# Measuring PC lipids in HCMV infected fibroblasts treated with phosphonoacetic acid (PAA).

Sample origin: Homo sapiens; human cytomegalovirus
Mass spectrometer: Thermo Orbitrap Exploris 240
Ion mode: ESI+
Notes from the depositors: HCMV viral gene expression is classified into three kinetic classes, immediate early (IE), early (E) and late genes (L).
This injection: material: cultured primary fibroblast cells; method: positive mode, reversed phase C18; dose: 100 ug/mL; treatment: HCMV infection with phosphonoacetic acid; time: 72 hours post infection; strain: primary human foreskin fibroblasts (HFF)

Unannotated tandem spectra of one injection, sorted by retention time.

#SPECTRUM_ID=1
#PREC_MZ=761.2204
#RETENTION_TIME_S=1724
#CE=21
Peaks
184.073;112
202.078;452
299.062;160
428.357;86
499.065;91
520.901;86
761.220;999

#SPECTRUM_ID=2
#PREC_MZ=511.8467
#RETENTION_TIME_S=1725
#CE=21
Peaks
57.041;184
62.956;204
157.903;212
202.078;999
270.705;200
343.772;214
376.232;222
457.259;187
465.257;190

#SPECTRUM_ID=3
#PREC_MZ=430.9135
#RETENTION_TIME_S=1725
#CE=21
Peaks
58.955;174
98.984;343
158.964;897
180.021;207
185.187;212
192.831;230
202.078;999
208.954;232
272.248;188
361.030;205

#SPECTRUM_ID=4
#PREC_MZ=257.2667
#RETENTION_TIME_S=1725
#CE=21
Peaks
113.083;59
153.165;60
202.078;361
257.267;999

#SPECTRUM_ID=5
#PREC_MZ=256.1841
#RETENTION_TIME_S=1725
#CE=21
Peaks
56.002;17
100.101;16
194.009;105
202.078;60
256.184;999

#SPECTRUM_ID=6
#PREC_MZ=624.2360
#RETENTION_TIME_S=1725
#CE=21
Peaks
104.922;203
196.192;182
196.821;171
202.078;999
225.043;254
239.095;323
295.104;422
329.819;167
331.927;183
369.122;257
432.475;172
567.590;216
584.955;200
624.236;483

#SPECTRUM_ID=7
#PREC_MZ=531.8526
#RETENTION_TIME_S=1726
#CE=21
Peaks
202.078;999
203.083;162
250.984;166
313.777;133
347.901;150

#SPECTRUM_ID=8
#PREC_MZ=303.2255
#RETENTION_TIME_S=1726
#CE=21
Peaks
81.959;226
102.128;402
185.230;180
202.077;999
203.084;225
210.829;198
243.190;180
247.968;179

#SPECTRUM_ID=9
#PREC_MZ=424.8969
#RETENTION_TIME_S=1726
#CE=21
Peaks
56.944;215
58.057;238
158.964;890
202.078;999
203.086;284
215.255;232
254.857;226
288.922;359
424.896;343

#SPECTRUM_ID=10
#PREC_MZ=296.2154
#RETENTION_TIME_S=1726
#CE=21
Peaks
83.083;56
90.977;147
125.107;184
181.990;65
203.085;263
203.775;50
207.186;451
296.216;999

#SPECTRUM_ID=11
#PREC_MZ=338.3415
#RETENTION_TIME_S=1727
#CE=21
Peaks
88.013;72
94.029;72
99.851;79
338.342;999

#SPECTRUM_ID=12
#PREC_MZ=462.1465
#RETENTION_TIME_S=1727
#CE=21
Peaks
60.153;772
79.235;999
81.339;769
96.195;826
102.203;918
108.361;748
120.522;893
191.225;793
200.706;709
238.679;776
358.247;783

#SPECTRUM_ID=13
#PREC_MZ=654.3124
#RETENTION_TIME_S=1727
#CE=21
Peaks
107.077;691
113.065;998
128.896;742
149.171;748
625.603;999

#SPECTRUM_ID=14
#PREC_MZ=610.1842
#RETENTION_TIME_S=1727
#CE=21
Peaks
73.047;84
77.080;79
214.999;76
221.085;175
239.095;90
281.051;90
299.062;157
355.070;888
418.996;109
537.108;72
610.184;999

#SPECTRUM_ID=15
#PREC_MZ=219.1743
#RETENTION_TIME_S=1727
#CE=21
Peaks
51.044;49
82.083;51
187.808;57
192.975;54
219.174;999

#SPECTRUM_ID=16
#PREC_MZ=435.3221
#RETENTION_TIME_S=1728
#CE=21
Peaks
95.007;885
112.926;967
266.737;923
307.059;999

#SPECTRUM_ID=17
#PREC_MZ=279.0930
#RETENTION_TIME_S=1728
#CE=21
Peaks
54.000;80
55.927;70
56.048;70
57.070;194
127.853;69
130.161;85
149.023;999
167.034;212
206.942;66
279.093;622

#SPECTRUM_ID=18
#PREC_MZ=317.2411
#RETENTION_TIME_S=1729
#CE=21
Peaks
102.128;547
184.850;179
203.085;999
237.973;218
240.188;213
288.912;214

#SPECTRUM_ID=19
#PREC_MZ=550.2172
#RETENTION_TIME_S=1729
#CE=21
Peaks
58.231;178
75.146;140
80.948;186
99.666;144
109.818;145
115.536;172
130.709;149
142.795;145
167.447;149
203.086;999
531.239;155

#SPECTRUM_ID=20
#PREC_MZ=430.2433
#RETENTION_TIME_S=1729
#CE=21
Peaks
98.984;258
120.035;194
158.964;775
203.086;999
255.113;196
360.029;237

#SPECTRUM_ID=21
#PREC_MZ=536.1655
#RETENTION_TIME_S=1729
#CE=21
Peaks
203.085;999
212.043;194
225.869;186
299.062;405
302.035;164
323.829;165
350.416;186
536.161;377

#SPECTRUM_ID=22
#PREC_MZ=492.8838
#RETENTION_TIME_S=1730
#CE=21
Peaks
56.068;70
56.995;68
62.073;80
102.128;999
151.019;73
158.964;94
252.128;77
310.179;82
311.013;67
339.667;75
492.883;80

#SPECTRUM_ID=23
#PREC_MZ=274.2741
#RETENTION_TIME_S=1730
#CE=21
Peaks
55.123;130
57.715;135
62.820;121
64.546;138
81.889;160
83.598;137
195.420;148
203.086;896
274.274;999

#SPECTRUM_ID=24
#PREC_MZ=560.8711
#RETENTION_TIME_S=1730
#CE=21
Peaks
98.045;999
101.011;764
120.897;980
177.029;852
515.386;884

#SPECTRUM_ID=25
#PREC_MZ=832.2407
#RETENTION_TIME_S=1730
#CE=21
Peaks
149.045;54
158.965;67
221.083;101
239.096;62
272.753;42
281.053;86
285.011;54
299.062;200
341.017;54
355.070;586
570.731;45
832.240;999

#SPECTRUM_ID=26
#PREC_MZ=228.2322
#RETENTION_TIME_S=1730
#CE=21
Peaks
54.507;52
63.038;68
66.448;57
93.653;65
105.192;62
123.762;66
127.309;64
153.255;62
228.232;999

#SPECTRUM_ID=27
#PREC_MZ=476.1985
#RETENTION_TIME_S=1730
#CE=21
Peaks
128.164;155
139.881;170
161.131;153
203.086;999
344.247;167
422.040;152

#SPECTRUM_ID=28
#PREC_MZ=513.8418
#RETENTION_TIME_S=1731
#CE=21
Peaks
74.256;940
132.306;999
162.943;899
174.678;866
254.886;786
306.301;908

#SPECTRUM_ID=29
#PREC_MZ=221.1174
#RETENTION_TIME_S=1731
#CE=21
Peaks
90.977;196
157.183;87
221.117;999

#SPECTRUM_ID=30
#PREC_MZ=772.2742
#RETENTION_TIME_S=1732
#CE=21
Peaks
91.060;145
111.973;194
203.085;999
294.775;166
425.274;184
678.324;186

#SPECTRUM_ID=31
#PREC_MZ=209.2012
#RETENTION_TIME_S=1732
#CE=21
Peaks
134.918;18
162.029;17
192.851;18
209.201;999

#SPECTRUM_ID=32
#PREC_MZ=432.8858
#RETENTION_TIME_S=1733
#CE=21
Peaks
63.989;822
67.969;856
73.961;843
98.984;884
162.860;850
163.204;878
218.173;876
228.107;999

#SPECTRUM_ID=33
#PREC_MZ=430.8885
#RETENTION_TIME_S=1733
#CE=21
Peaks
59.987;409
77.919;447
91.058;525
98.984;538
151.019;468
158.964;999
176.998;421
191.097;436
193.038;418
317.113;454
397.674;456
430.886;641

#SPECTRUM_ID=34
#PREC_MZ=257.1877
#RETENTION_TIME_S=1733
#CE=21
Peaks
150.906;87
161.950;100
173.823;112
184.087;99
203.086;769
257.188;999

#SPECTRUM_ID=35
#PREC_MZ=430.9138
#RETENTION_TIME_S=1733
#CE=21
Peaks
64.977;143
65.085;167
69.913;164
73.047;148
98.984;290
136.818;141
158.964;630
203.085;999
253.180;144
377.734;167

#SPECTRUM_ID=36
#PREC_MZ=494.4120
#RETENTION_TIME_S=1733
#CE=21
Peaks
74.892;921
127.099;878
258.227;896
288.311;953
401.650;908
419.299;999

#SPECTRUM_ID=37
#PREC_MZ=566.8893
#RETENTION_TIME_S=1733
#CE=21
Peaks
61.410;999
94.400;945
117.427;835
130.437;882
184.336;862
338.205;858

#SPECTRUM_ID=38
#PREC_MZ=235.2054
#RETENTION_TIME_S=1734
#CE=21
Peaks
87.099;176
89.105;181
97.877;170
166.868;186
175.803;199
203.085;993
217.195;236
235.205;999

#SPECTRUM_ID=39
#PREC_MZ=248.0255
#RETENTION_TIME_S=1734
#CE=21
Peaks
108.963;139
136.019;153
235.261;151
236.908;125
248.025;999

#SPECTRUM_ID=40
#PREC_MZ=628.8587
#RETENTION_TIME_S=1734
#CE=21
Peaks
70.769;913
92.598;830
150.322;824
160.312;960
194.923;961
212.817;989
272.538;992
382.219;999

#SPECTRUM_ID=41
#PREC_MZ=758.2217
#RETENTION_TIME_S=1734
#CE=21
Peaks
149.045;62
167.055;40
221.085;41
225.043;61
239.095;59
281.051;89
299.062;331
344.977;36
355.069;132
359.029;178
415.035;131
429.090;143
503.107;97
758.222;999

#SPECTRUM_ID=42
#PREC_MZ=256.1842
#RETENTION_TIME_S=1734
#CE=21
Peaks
70.947;15
114.912;17
175.901;15
182.776;15
194.009;129
198.887;14
203.085;77
238.853;16
256.184;999

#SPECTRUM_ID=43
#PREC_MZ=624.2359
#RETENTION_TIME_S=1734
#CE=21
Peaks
118.847;245
295.103;352
501.989;290
570.010;286
624.235;999

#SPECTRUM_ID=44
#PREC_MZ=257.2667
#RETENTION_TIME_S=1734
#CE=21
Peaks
69.854;58
70.668;62
88.830;67
97.701;63
105.382;64
171.309;54
257.267;999

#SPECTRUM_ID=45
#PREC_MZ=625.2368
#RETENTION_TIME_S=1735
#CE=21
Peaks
125.017;547
134.948;470
243.246;628
353.730;506
356.227;532
439.309;568
557.925;550
563.537;598
625.238;999

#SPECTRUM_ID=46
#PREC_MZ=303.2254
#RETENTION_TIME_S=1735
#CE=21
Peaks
53.081;177
88.910;180
102.128;670
203.086;999

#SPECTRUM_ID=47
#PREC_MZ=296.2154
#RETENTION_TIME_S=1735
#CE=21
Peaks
90.977;154
96.009;54
125.107;149
203.085;299
207.186;435
296.215;999

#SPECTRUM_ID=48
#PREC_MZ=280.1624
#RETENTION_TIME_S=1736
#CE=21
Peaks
70.064;649
89.020;617
114.965;671
149.024;812
149.927;693
150.027;999
200.154;683
266.137;655

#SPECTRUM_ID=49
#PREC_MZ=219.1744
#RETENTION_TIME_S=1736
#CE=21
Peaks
85.039;69
99.030;63
182.042;64
202.077;321
219.174;999

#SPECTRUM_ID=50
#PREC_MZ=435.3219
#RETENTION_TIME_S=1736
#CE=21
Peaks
147.880;138
176.079;143
202.077;999
203.081;167
242.162;168
265.315;148

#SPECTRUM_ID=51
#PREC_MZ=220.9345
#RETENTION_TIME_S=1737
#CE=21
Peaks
80.007;216
90.081;242
90.977;469
111.846;229
120.859;215
198.199;277
202.078;999
205.159;245

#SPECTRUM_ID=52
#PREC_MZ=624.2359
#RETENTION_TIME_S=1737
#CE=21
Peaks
133.083;164
166.022;163
202.078;999
203.084;234
309.221;186
401.980;173
493.282;195

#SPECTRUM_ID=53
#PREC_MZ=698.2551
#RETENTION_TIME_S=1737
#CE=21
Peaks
97.032;202
126.930;198
202.078;913
221.085;329
225.043;372
239.095;372
281.052;217
295.104;342
299.063;236
369.121;399
497.405;216
698.256;999

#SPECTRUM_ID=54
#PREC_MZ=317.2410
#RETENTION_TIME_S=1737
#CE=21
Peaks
56.955;141
64.914;121
102.128;491
194.957;118
202.078;999
265.323;135
266.288;149
305.374;159

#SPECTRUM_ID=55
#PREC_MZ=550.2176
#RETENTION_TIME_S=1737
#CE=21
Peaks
72.894;177
202.078;999
203.083;191
225.043;167
330.709;150
419.962;185
435.456;178
449.398;176
537.057;169

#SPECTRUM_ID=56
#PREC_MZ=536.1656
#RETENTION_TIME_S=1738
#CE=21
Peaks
72.081;225
202.077;999
203.083;286
248.139;207
281.051;359
299.061;568
536.166;617

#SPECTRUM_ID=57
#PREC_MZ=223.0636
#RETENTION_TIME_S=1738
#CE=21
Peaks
67.988;190
149.023;326
202.078;760
223.063;999

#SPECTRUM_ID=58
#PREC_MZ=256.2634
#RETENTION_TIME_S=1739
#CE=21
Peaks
194.009;101
256.263;999

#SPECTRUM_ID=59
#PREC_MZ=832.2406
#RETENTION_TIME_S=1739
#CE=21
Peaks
149.045;69
159.891;51
208.260;57
221.084;60
239.095;103
281.050;88
299.062;105
341.018;53
355.069;518
407.159;52
415.038;117
713.430;57
767.632;62
832.239;999

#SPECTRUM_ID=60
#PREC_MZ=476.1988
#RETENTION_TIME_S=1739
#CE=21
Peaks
82.101;796
135.826;664
236.199;822
244.919;755
320.845;999

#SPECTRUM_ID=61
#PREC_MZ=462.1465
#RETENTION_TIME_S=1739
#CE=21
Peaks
82.051;870
128.128;758
251.206;782
368.921;811
370.393;741
432.356;999

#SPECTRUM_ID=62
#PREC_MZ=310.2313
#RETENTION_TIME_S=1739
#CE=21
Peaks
125.107;306
203.085;922
207.186;317
211.245;169
310.231;999

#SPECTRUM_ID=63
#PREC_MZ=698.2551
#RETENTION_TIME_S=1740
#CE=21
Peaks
178.821;147
203.085;999
273.886;134
335.911;153
369.691;145
427.245;131
535.362;137
670.188;149

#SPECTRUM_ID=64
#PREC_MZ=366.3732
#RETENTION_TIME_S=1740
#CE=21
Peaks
101.136;190
116.888;230
127.099;230
252.131;271
292.886;240
304.833;196
366.372;999

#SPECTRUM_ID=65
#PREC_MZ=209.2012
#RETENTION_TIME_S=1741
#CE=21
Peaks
149.023;34
209.201;999

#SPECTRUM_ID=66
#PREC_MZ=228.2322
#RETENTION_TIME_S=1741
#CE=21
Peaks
124.839;72
137.845;68
228.232;999

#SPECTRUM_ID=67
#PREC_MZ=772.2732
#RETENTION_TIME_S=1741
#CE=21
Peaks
129.864;590
136.150;577
251.032;551
317.056;667
772.268;999

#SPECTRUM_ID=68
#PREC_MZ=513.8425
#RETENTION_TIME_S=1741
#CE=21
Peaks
86.106;859
116.034;882
220.900;972
301.285;891
324.018;960
358.430;999
460.393;998
471.397;917

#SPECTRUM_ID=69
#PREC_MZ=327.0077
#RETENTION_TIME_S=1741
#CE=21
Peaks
103.919;939
116.074;859
269.279;877
276.939;999

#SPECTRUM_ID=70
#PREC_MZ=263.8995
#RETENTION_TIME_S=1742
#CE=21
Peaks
108.865;156
121.960;175
187.063;194
203.085;999
203.798;199

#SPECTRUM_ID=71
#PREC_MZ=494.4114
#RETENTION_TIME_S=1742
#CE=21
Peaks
61.136;943
100.641;848
106.762;915
186.003;909
194.244;999

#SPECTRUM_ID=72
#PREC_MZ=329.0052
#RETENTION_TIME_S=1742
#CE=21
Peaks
86.985;144
176.916;142
203.085;999
307.299;168

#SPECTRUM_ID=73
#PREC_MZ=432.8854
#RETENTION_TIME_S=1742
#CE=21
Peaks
67.024;516
67.963;658
78.019;567
78.918;616
98.984;999
159.803;530
291.350;562
375.231;643
391.683;596
432.886;764

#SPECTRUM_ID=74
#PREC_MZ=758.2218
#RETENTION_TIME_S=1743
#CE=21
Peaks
149.045;72
221.084;61
225.043;46
239.095;46
281.052;101
299.061;282
341.019;53
344.977;45
355.070;105
359.028;156
415.039;119
429.089;148
503.107;82
758.221;999

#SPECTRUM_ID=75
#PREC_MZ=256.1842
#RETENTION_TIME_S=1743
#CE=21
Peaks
122.928;16
130.996;18
194.010;140
195.013;20
203.085;81
256.184;999

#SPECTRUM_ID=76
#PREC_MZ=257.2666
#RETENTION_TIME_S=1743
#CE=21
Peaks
175.783;69
207.187;85
211.125;64
257.267;999

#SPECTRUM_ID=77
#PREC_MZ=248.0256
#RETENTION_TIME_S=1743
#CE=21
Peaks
72.914;152
174.973;331
203.085;795
248.025;999

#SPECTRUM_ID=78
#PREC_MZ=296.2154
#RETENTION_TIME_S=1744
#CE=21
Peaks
50.001;58
71.892;56
90.977;145
125.107;189
139.985;55
146.830;65
202.090;113
203.911;63
207.186;413
224.770;61
261.071;54
296.215;999

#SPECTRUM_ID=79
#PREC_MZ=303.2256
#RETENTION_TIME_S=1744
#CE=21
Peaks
65.916;222
92.952;216
102.128;999
123.979;217
135.865;201
146.813;214

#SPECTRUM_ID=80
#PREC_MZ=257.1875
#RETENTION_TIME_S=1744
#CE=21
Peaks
255.229;111
257.188;999

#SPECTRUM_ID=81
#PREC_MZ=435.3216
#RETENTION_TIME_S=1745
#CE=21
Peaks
51.721;891
59.364;774
68.653;999
139.385;869
236.255;814
267.448;830
269.765;919
357.246;850

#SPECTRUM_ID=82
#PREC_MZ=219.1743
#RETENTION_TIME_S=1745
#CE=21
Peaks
91.112;56
96.088;45
153.833;48
202.090;102
219.174;999

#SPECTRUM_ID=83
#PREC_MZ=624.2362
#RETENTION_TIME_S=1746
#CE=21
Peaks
182.058;358
221.084;402
225.043;441
239.095;456
292.939;345
295.103;307
306.804;272
369.122;359
441.917;325
624.235;999

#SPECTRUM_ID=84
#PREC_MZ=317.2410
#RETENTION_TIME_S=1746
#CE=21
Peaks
102.128;999
250.283;210
266.256;209

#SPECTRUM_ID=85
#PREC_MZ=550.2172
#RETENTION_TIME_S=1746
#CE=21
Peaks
60.918;708
82.921;720
82.924;829
93.902;932
115.021;770
165.043;678
200.820;674
221.083;848
239.096;999
242.203;706
335.808;782
369.117;677
405.236;709
550.222;951

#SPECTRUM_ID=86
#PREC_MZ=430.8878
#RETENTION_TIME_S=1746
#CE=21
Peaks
86.882;135
98.984;205
109.100;134
112.094;126
158.964;576
183.073;159
203.085;999
430.888;271

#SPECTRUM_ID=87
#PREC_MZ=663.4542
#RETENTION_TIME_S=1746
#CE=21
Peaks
203.086;999
224.816;200
235.952;178
298.115;213
408.881;186
411.420;195
567.936;208
663.455;266

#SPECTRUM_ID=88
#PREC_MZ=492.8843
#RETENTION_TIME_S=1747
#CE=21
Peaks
53.898;64
65.978;77
102.128;999
134.010;76
158.964;160
195.205;58
267.168;70
414.506;72
492.882;95

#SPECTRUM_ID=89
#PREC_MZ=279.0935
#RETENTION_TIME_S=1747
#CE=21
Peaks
66.915;58
73.902;73
143.951;63
149.023;999
167.034;223
203.085;373
251.070;124
276.001;76
279.093;556

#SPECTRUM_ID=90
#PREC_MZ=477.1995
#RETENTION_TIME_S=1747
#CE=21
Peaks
69.080;167
79.954;175
171.140;143
203.085;999
234.988;159
267.995;158
306.895;161
312.102;143
356.951;156
377.762;166

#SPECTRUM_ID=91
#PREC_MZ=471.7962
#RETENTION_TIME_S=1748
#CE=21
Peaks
127.877;711
173.863;739
198.017;696
295.049;803
345.710;743
471.795;999
